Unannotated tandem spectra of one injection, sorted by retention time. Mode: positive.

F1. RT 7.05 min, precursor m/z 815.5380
134.0915	59
238.1261	63
266.1705	77
283.1492	57
292.2266	61
335.1474	55
355.0558	59
379.9172	48
392.3105	55
415.0945	61
421.1993	100
421.2443	82
443.2063	64
465.2797	63
487.3358	61
516.3290	57
545.1100	54
593.0441	64
594.8146	61
602.7580	57
640.6735	57
642.4581	61
659.2393	57
711.7568	54
717.9190	77
726.6861	61
751.5488	54
761.4901	54

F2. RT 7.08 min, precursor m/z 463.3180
109.1025	29
154.0069	30
159.1119	27
173.1332	31
181.1187	30
185.1126	60
192.9831	28
213.1189	32
227.2038	55
236.9483	28
248.1342	30
269.1697	34
271.0964	29
272.1483	43
288.1244	28
294.3187	100
295.3163	51
312.3358	35
313.3355	33
337.1680	49
351.8678	30
372.8282	29
378.2085	28
385.2924	46
402.2505	29
460.4015	54
461.2951	39
461.4087	29

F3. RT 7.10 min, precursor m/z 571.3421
62.0664	8
133.0842	7
169.1549	9
185.0727	8
194.1186	7
212.9216	11
216.9835	8
247.2030	11
264.1163	8
271.3131	8
291.2271	15
292.2373	8
293.1708	44
294.1769	28
298.3181	7
300.1187	9
300.1911	10
301.1402	100
302.1442	23
302.8800	7
326.8631	8
328.1057	7
407.2376	7
483.2459	8
492.2082	8
526.7320	8
557.3820	8
569.3621	8

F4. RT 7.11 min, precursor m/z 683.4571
111.0468	75
177.1105	57
177.1397	93
195.1322	61
270.3025	52
279.1685	67
297.2536	57
333.1327	52
339.8687	54
343.1690	62
371.1667	58
373.2633	54
403.1714	68
403.2393	62
405.1721	54
406.2546	100
411.2830	71
414.8725	54
421.2617	64
465.9336	74
476.0279	57
548.1266	58
559.0941	59
567.2463	55
587.1229	65
621.8134	55
643.2872	57
666.5790	59

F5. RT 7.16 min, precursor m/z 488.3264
119.0815	8
120.9662	13
145.9963	21
155.1106	8
164.0097	11
176.9915	73
177.9973	10
190.1487	8
195.0019	9
261.1553	8
275.1326	8
294.3179	13
308.9475	12
315.2342	8
365.2999	19
367.3156	15
373.1862	8
373.2631	8
383.1543	20
417.9590	10
427.2560	12
430.2345	9
442.3024	7
445.2686	100
446.2685	36
447.2835	58
448.2862	26
463.2606	8

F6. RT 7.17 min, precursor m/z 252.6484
98.9735	26
110.9775	33
111.0425	26
118.9013	29
118.9191	91
123.0738	32
125.0913	31
131.0850	35
135.0754	36
136.9318	86
136.9555	28
137.0604	43
138.9496	26
154.9429	100
156.0888	47
172.9475	26
174.9531	29
177.1237	27
184.0911	46
192.0885	41
192.9612	31
193.1105	36
193.9605	39
210.9716	56
211.9730	33
212.9843	31
225.0253	38
250.1545	32

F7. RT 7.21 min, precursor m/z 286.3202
102.9389	35
109.1067	42
120.9500	42
122.9501	37
131.0917	47
133.0726	45
138.9670	100
140.9592	38
148.9643	47
154.9395	41
156.9749	38
157.0599	41
161.9666	42
167.0619	42
174.9816	38
176.9775	40
180.0006	38
197.9850	41
206.9808	35
215.0030	40
215.9555	36
220.9179	44
228.9322	41
238.0372	35
238.1539	37
253.0366	40
255.0574	42
268.1845	39

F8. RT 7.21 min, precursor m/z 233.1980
99.0625	19
105.0680	18
107.0912	16
113.0608	15
117.0701	44
119.0554	17
123.0776	16
129.0714	16
131.0803	16
132.0908	19
133.0993	20
135.1152	17
145.0635	32
147.1177	20
149.0977	20
159.0751	27
159.1155	18
161.0943	50
173.0913	17
175.1099	23
177.1235	16
184.1288	16
187.1077	26
201.1264	41
202.1266	16
203.1417	27
217.1586	100
218.1572	22

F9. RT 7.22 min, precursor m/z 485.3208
176.9928	12
184.0729	4
187.0354	4
192.9555	5
195.0024	7
210.1183	6
236.1341	5
239.1224	5
257.1404	4
315.1798	4
315.1997	4
359.2160	4
362.9868	4
365.3049	7
369.8712	5
398.0478	5
408.3425	4
409.2158	4
427.2570	10
439.1641	5
445.2675	100
446.2716	22
454.2569	4
454.7491	4
462.2369	5
482.3551	8
483.2782	4
483.3488	5

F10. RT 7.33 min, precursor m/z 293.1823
104.1065	100
109.1002	31
112.9885	63
118.9197	87
124.9997	26
136.9296	75
138.0894	31
149.0163	28
154.9431	67
160.1400	36
162.9490	40
172.9506	41
174.9429	33
176.9615	28
180.9572	79
184.0699	100
185.0748	26
192.9609	45
194.9733	26
196.9511	27
198.9678	30
212.9753	31
226.0049	26
228.9708	26
237.1684	29
239.1526	33
240.0368	28
248.9997	30

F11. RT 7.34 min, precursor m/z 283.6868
99.0464	64
104.1071	82
109.1002	56
113.1367	61
123.0778	53
124.9974	64
136.9318	53
137.0995	58
140.9221	52
150.0946	91
164.9842	82
173.9771	64
184.0737	76
201.1095	64
209.0845	86
219.0959	58
223.0019	56
224.1357	62
227.0264	68
232.9635	58
233.1184	67
239.0110	68
253.0391	55
254.9814	70
266.1214	77
269.9174	70
275.1911	71
280.0732	100

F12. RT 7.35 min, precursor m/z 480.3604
104.1073	15
112.9949	13
117.0914	13
123.0845	15
123.1132	13
140.0681	13
146.9825	12
147.1177	16
155.0103	23
173.0726	13
184.0808	16
205.0435	12
211.0982	13
219.0518	12
219.0989	12
262.2815	15
277.1559	12
278.1243	14
301.1273	12
308.2858	14
308.3314	100
309.3343	45
326.3409	31
334.0476	14
361.1417	15
403.8256	15
462.3344	13
478.2608	13

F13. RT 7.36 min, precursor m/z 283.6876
113.0563	33
123.0779	100
126.1327	41
135.0773	48
138.9726	53
149.0091	40
151.1132	38
154.9466	44
157.0272	39
163.1488	37
167.0719	52
177.1232	43
183.1171	47
192.0052	36
197.1188	39
198.1401	52
205.0264	54
210.9681	40
215.9346	37
221.0062	44
222.8772	34
225.1322	40
242.9660	37
248.0684	38
250.0405	48
270.9780	51
282.0080	36
282.1819	35

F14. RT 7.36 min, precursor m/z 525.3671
116.1055	23
117.0892	40
141.1633	29
172.0895	24
195.1315	23
203.1413	22
225.1620	24
241.1637	23
247.0377	26
255.1491	26
262.1654	24
266.1053	26
280.1827	30
302.2179	23
321.2051	29
325.2055	25
345.1643	24
410.2665	31
429.2636	36
463.2507	40
469.6814	26
480.3524	31
499.8217	26
505.4534	26
505.5652	34
522.3014	29
522.3938	70
523.3918	100

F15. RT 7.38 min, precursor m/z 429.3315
104.1052	52
119.0836	100
125.0614	53
125.0957	60
127.0735	46
133.1070	48
139.1020	49
151.0401	45
162.1490	43
163.0983	47
163.1466	48
181.1218	53
182.9532	64
203.1020	53
221.9901	47
227.1049	54
254.2888	46
255.2068	46
257.1500	59
258.1372	49
287.0815	53
295.1431	46
312.3123	48
331.1589	55
344.1822	61
373.2051	64
415.2612	51
425.7871	55

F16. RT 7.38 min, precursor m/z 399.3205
103.8536	95
105.0753	100
114.0916	71
119.0836	64
121.0683	71
133.1001	75
139.0691	80
147.1155	65
159.0116	80
168.0899	80
193.0848	71
199.0774	67
200.1121	71
203.9169	95
225.1386	76
233.0886	71
235.1259	78
248.1406	84
284.2726	67
286.3064	87
294.0431	67
301.0778	96
303.0703	65
311.2934	80
312.2831	75
314.1924	78
358.2473	89
367.2158	71

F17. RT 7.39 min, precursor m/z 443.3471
111.0781	75
115.0759	87
139.1161	85
160.0825	75
165.0858	58
184.1261	91
203.1417	58
213.1045	66
216.1047	64
224.9833	83
234.1016	64
235.1259	72
238.9040	81
258.0988	100
266.1772	60
271.1424	68
306.9181	60
312.3007	74
333.1213	79
335.1696	60
353.2133	64
356.2046	77
364.2924	68
368.2997	89
374.1862	72
385.1806	74
407.8400	66
441.2855	75

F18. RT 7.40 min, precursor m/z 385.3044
97.0641	41
107.0873	49
109.0674	43
109.1027	35
119.0838	39
123.0386	47
123.1181	36
134.0941	48
137.0954	36
141.0857	38
148.1084	44
149.0978	43
166.1260	42
167.1082	76
175.1163	37
181.0470	39
181.0818	42
185.0214	39
194.1186	45
212.9189	42
227.0452	36
228.8663	36
228.9777	46
229.1223	47
270.9003	39
271.0969	39
276.1191	100
382.2026	43

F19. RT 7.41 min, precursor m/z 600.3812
104.1062	22
105.1049	15
159.0770	13
211.2233	17
215.1172	19
263.1211	25
265.0747	14
274.0312	13
276.2166	14
283.0963	14
284.3379	17
302.2224	13
323.1747	15
333.2089	13
341.2644	13
349.1781	14
375.2500	14
441.1858	15
445.2418	17
451.2654	26
473.2971	100
474.3047	27
475.0903	13
522.8157	14
532.3750	56
533.3717	21
548.4341	13
597.3184	19

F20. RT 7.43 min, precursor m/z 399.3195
102.0542	54
110.1028	68
111.1222	57
172.9290	64
187.1416	60
190.1595	67
193.0910	89
195.1013	67
200.1516	79
203.0992	57
204.1188	71
213.9858	70
217.0039	60
240.0282	56
254.9970	52
256.0246	64
259.2195	73
272.9052	76
278.1847	57
296.1116	70
296.3034	81
311.2919	100
312.2937	56
338.2594	64
366.4124	67
370.2388	67
372.2637	68
397.2977	54

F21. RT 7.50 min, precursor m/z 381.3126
96.0881	25
97.0660	24
109.0641	26
119.0837	28
135.1070	30
136.0463	26
137.1304	26
147.9909	25
148.1119	24
149.1310	25
150.1365	24
153.1265	32
159.1297	32
175.0583	29
179.1414	100
182.1842	31
191.1371	26
196.1426	25
213.1599	27
223.1037	33
224.2110	26
261.1135	26
289.2474	27
303.2677	32
331.2585	32
341.8785	26
349.2188	38
350.2722	28

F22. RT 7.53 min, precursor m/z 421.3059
121.0975	49
123.0826	26
135.0730	23
151.0891	30
152.1085	32
159.1170	28
175.0924	34
206.1570	22
216.0726	22
219.1731	25
222.9460	27
224.1125	27
232.1598	30
236.1005	26
250.1432	37
263.1983	26
309.1992	57
310.1739	27
311.2570	24
351.7672	32
373.2167	26
385.2002	24
401.3027	24
403.2789	77
404.3226	26
418.0035	34
419.2715	100
419.3229	26

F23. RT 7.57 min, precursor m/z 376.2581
63.8923	32
98.9737	31
109.1008	26
117.0704	27
119.0838	25
135.1242	32
136.1118	29
137.0630	32
159.9974	28
164.1094	32
165.1309	26
174.0883	35
177.1240	29
181.1276	26
183.1206	26
184.1158	26
189.0665	41
193.1109	26
203.1054	34
204.0990	47
215.0971	28
220.1057	31
233.1136	28
259.1494	26
261.1011	30
264.1235	100
316.2262	43
359.2548	31

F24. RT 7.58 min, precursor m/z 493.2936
137.0606	58
153.0554	65
161.0994	58
168.0725	56
195.1029	59
197.1869	65
198.0850	73
222.9912	56
225.0735	59
226.0869	56
277.2136	59
278.9893	73
320.1339	56
322.1312	67
338.1907	62
354.8846	59
364.9890	61
377.1886	61
378.1904	68
397.2473	58
403.2758	68
413.2571	82
419.1732	67
425.2751	61
433.2569	100
490.3167	74
490.3801	64
491.2962	91

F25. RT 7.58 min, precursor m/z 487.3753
104.1087	20
109.1071	19
163.0860	16
182.0744	19
223.1309	22
225.0646	17
231.0639	16
236.1562	16
266.1650	18
284.1358	18
294.1702	16
301.1442	17
305.1710	16
306.1767	17
314.2144	19
343.6701	17
367.1922	100
368.2021	17
377.2350	16
389.2431	16
403.2820	25
411.6685	16
415.3272	19
423.4997	21
425.2668	17
426.2936	22
428.8535	16
462.8076	18

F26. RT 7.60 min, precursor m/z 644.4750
104.1052	52
222.9610	42
236.1649	42
251.0998	47
262.1823	40
277.1733	53
289.1730	39
293.1089	39
302.2118	40
309.1295	46
316.2138	46
317.2091	40
361.2723	40
362.1912	44
363.1710	61
367.1931	43
374.2965	56
376.3175	60
385.1809	45
411.1994	48
413.2603	46
414.9736	42
420.9836	53
441.1270	43
507.8382	42
522.5607	46
560.6572	56
642.4016	100

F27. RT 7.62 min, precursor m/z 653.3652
113.0629	37
177.0520	31
267.1198	32
302.2090	48
308.1920	31
323.1909	57
325.2671	37
345.0172	31
347.1912	36
349.1552	32
368.0400	31
374.3057	100
375.3081	34
376.3124	50
376.8126	32
377.2297	51
378.2319	49
383.2573	32
390.8969	36
415.1719	33
447.2383	36
475.3413	32
549.0768	34
550.1744	44
561.1045	34
565.1827	34
593.3071	31
651.2452	34

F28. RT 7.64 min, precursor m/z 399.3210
95.0922	79
105.0680	60
121.0967	60
123.0825	79
123.1134	89
125.0556	63
135.0521	68
135.1215	61
161.0459	100
162.1110	65
175.0213	79
193.0578	67
199.0296	60
245.0650	58
279.0916	91
285.1230	74
287.3040	67
293.1836	77
299.1640	79
332.1629	75
333.0740	58
333.2411	61
345.2463	81
348.8689	61
359.1820	61
361.7175	81
363.3243	67
390.2596	68

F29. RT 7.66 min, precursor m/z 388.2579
55.9408	43
98.9199	37
109.1067	40
121.1005	61
134.0937	41
135.0566	45
143.0782	44
148.1099	69
149.0933	47
162.0324	43
176.1068	100
183.0311	39
190.1594	38
201.1184	42
216.0972	54
228.0620	46
232.1141	44
260.1812	38
262.1782	70
263.0560	38
265.0223	39
273.8560	43
276.1198	60
276.1946	68
328.2290	48
333.2705	38
341.1731	39
373.1548	43

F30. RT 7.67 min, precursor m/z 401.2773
119.0813	36
162.9457	36
177.9561	41
205.0894	35
207.1382	33
214.1137	48
218.0840	39
219.1699	43
221.0390	39
236.1431	51
243.2487	61
249.0159	36
264.1223	32
278.8521	32
282.1421	37
298.1801	36
312.2935	32
320.3643	38
323.9939	47
331.2166	33
335.1475	38
384.3761	33
385.1413	33
386.4000	51
399.2119	32
399.2700	33
399.3028	81
399.3080	100

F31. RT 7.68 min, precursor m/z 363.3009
62.0929	54
102.9508	37
109.0609	43
111.0424	36
119.0835	43
122.9809	39
134.0927	37
149.0992	42
157.1022	39
167.0181	37
167.1088	100
176.1050	86
191.1735	38
194.1174	70
194.9900	45
199.0491	56
212.1379	38
226.1011	37
230.8816	36
231.1327	40
243.1152	38
271.1553	41
277.1927	39
305.1317	42
345.1278	42
345.2018	40
354.9133	38
361.1952	45

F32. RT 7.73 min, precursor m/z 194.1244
98.9754	40
121.1033	100
133.0795	8
139.0058	36
145.0396	37
150.0170	5
163.0272	24

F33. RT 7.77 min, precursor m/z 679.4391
156.1087	45
157.1200	46
169.0411	40
195.1405	40
233.1861	41
249.1891	45
306.1448	43
308.1959	47
311.2503	44
323.1746	41
340.9298	39
345.1433	44
353.2610	100
362.1535	43
369.2556	47
371.1666	47
373.1517	39
379.2747	49
390.1894	44
403.2813	76
434.1530	40
461.2880	48
461.3180	47
491.3036	51
509.2342	42
538.2939	43
577.2684	40
677.4829	53

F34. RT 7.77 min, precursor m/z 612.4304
115.0776	100
117.0885	41
157.1073	57
173.0941	52
215.1405	44
232.1297	46
237.1662	45
249.1797	49
260.1143	44
277.2065	41
288.1890	44
311.1418	43
311.1695	44
327.1728	43
332.1474	41
347.2170	43
350.1382	47
351.2489	47
355.1765	42
356.2801	45
398.2429	41
414.2726	48
485.3967	45
497.2729	44
517.3145	45
553.3368	100
579.3840	51
609.3813	41

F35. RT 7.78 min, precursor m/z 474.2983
105.0723	25
107.0544	30
120.0349	25
121.0670	27
147.1188	26
148.1184	25
175.1071	28
193.0887	31
193.1210	51
196.9130	25
202.1210	100
220.1379	33
238.1408	86
238.1690	26
239.1466	27
239.1785	28
242.1156	30
263.1569	28
280.1544	29
281.1610	30
301.3203	26
302.1346	69
326.2415	26
362.1631	64
372.8754	25
414.2660	32
442.3535	27
459.4695	26

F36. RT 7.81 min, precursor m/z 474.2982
121.0813	16
123.0538	17
157.0998	17
158.0967	16
165.0902	52
167.0644	17
174.0851	15
174.1272	17
175.1100	39
175.1292	16
181.1163	16
202.1229	50
203.1285	27
220.1270	29
225.0757	16
238.1424	52
280.1640	36
292.2811	17
302.1355	55
303.1399	22
339.1895	17
362.1552	100
363.1491	21
387.2573	16
400.8480	16
414.2579	45
471.3461	19
471.3745	21

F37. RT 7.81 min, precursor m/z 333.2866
107.0067	3
109.1009	5
150.0883	5
152.1052	6
165.0894	3
195.0871	13
198.1096	3
224.1267	100
256.8340	4
331.2096	4

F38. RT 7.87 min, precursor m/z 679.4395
220.1234	60
249.1141	68
249.1738	69
278.1057	76
279.2387	76
288.1610	62
288.8115	68
288.9231	56
305.1779	75
332.1385	65
340.1664	60
348.1937	75
349.2030	100
353.2697	79
363.2457	65
374.2988	62
375.1966	57
380.2174	62
393.2665	66
394.3922	63
399.2172	59
405.1966	65
435.2783	65
496.0938	66
521.2885	65
556.2934	69
630.7897	68
677.4583	94

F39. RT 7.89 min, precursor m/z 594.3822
45.9801	76
149.0970	75
153.0526	56
175.1349	64
176.1132	64
205.0754	58
242.0956	54
263.1217	80
283.1429	76
289.1153	54
295.1638	60
314.2172	66
323.2281	60
333.2740	70
343.1870	81
343.3004	58
376.7008	54
388.1317	54
391.3301	60
424.2158	56
438.9016	54
508.1430	55
513.3653	99
531.3647	61
534.3420	70
535.3467	100
535.4052	55
592.3863	59

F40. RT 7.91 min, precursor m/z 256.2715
98.9555	60
102.0863	28
107.0870	60
111.1116	34
112.9930	84
113.0628	94
117.1131	100
129.1414	58
130.1221	88
131.0847	72
133.0059	46
139.1089	76
143.9771	10
144.1420	58
146.9489	68
154.0265	58
158.9261	20
159.9238	46
161.0079	70
171.0990	68
187.0978	64
191.0386	68
197.0604	56
200.2057	74
208.0816	68

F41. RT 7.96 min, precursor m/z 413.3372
112.9965	32
127.0806	35
129.0672	32
134.1012	30
135.0432	53
151.1481	27
153.0536	53
154.0602	32
163.1572	33
164.0992	36
166.0836	30
171.0761	100
175.1113	51
194.1133	28
225.1123	29
227.1265	54
310.1772	33
325.2464	33
331.2219	29
338.3041	29
343.1942	48
344.1941	32
345.2436	38
351.1599	28
364.1832	30
370.0253	32
372.1762	38
411.2333	32

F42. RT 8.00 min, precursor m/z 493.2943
104.1074	23
139.0364	29
155.1156	26
167.0690	58
183.0663	100
185.0787	37
191.0335	22
201.0767	28
207.0646	23
213.1047	22
271.3197	26
294.1605	23
296.1667	23
311.1414	23
323.1424	55
335.2610	23
347.1762	25
372.2346	24
373.2932	22
374.2597	22
383.1486	24
397.2505	22
405.3602	22
411.3045	23
433.2469	40
435.2712	29
437.2364	33
491.3713	29

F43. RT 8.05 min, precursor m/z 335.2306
95.0510	16
95.0881	18
105.0701	14
105.0946	16
112.0747	15
133.1071	20
135.1209	14
143.0856	15
147.1181	18
159.1121	16
166.8769	15
168.0279	49
178.0971	18
193.0911	17
201.0086	26
201.0566	16
210.1946	14
221.1045	18
223.0881	20
224.1279	100
225.1290	25
239.0796	14
241.1984	15
244.1252	17
257.0736	20
291.1631	14
292.9318	15
325.9318	16

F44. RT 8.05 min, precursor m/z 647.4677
223.0935	6
263.1565	3
274.1464	4
297.1916	4
321.1490	4
327.2192	10
328.1526	4
333.2722	7
335.2182	100
335.2583	5
335.3015	10
336.2192	21
337.2274	10
343.1942	41
344.2037	7
344.2415	4
350.2163	3
354.1344	5
361.1998	6
366.1413	4
376.3094	4
380.2943	4
394.7275	4
443.2238	4
451.2462	4
539.2299	3
577.2490	4
604.0302	5

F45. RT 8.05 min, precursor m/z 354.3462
90.9799	30
95.0859	100
97.0621	32
107.0867	78
111.0845	31
111.9778	28
113.0990	25
121.1100	29
123.1165	49
124.0850	30
136.1206	26
137.0604	32
137.0953	28
151.1087	30
155.1453	45
160.0474	30
161.1319	28
179.0040	27
179.1505	34
185.0998	28
188.9923	28
195.1790	26
201.1187	26
239.0505	26
288.2734	30
291.1529	26
321.2060	26
343.1992	26

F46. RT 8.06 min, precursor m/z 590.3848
116.0796	42
184.1454	42
187.0736	36
190.1597	36
193.1188	39
205.0812	37
216.1458	43
223.0913	45
234.1605	44
251.1297	53
262.1404	47
278.9223	37
280.1573	68
310.2117	36
329.2171	47
339.1869	43
345.2060	45
365.2925	38
447.2440	40
478.2448	39
512.3603	67
528.3206	44
530.4293	48
555.2178	37
563.1955	37
588.3517	100
588.4155	66
588.4567	37

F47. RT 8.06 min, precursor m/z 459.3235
113.0588	20
137.1279	17
148.0756	14
151.1136	18
164.0658	16
165.0462	15
219.1261	20
231.2147	18
233.0767	17
235.1231	14
243.0163	15
245.2117	15
256.0567	17
283.1963	17
313.1985	19
336.1617	16
349.2101	27
350.1903	18
357.2010	13
361.2088	17
376.2298	14
376.3087	20
378.3019	19
379.2432	18
422.4673	18
426.1777	15
457.0869	18
457.3488	100

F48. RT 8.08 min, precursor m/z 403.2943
64.9223	32
134.1030	34
139.0385	37
154.0660	46
154.9988	33
171.1406	37
173.0702	41
175.1139	51
187.0624	33
217.0036	57
234.9639	32
235.1226	44
241.0373	32
245.1209	40
259.0747	39
267.1975	38
277.1223	39
283.2697	32
291.1252	46
301.1638	32
305.1316	37
333.1972	37
343.1958	100
361.1936	44
361.2328	37
362.1981	38
387.2101	38
401.2994	48

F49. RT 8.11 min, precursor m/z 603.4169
135.0820	48
149.0918	43
169.0769	41
217.1912	47
221.1366	43
233.1795	43
251.1308	41
268.0667	42
291.2134	42
292.1607	86
303.1530	44
306.1231	52
331.2047	41
335.2148	100
376.3152	77
389.2414	46
402.2915	41
418.7926	42
433.2856	48
436.3110	50
483.2579	46
494.3289	62
503.4287	51
515.3549	44
519.3659	43
531.0013	46
535.3286	69
544.3638	61

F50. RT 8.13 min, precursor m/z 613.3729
121.0627	47
121.1012	43
133.1048	45
169.0979	44
189.0907	47
196.1174	46
199.0606	51
210.0705	45
211.1566	67
241.1273	45
249.1042	54
261.1263	51
261.2067	56
262.1629	43
265.1328	47
269.9673	54
283.1061	59
291.0548	48
295.1980	50
298.1118	53
299.1677	46
335.2151	100
343.1898	78
396.1483	59
414.2359	64
488.3212	46
533.2842	59
553.3234	59

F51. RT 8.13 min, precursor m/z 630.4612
99.0784	44
111.0698	47
115.0767	40
125.0958	39
137.1106	48
175.1320	56
177.1165	50
186.1181	85
215.1444	88
233.1740	100
244.1594	39
249.1010	39
313.1989	39
318.9946	43
333.8848	42
357.0392	44
364.3382	47
379.2977	40
383.1991	40
391.2198	41
423.2302	46
426.2967	43
447.2997	50
459.2552	41
503.3270	41
545.3664	71
583.2225	48
628.2665	49

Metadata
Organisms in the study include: Acropora, Porites
MS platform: maXis
Preparation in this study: Tissue discs extracted in 70% methanol/30% water; Bruker maXis qTOF, water-acetonitrile gradient with 0.1% formic acid, 0.5 ml/min, positive mode data-dependent MS/MS.
Extract: 70% methanol
Material: coral or algae tissue disc
Transect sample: B
Setting: Flint island
Method: maXis qTOF positive mode
Dataset: Southern Line Islands Coral Interactions metabolome
Accession: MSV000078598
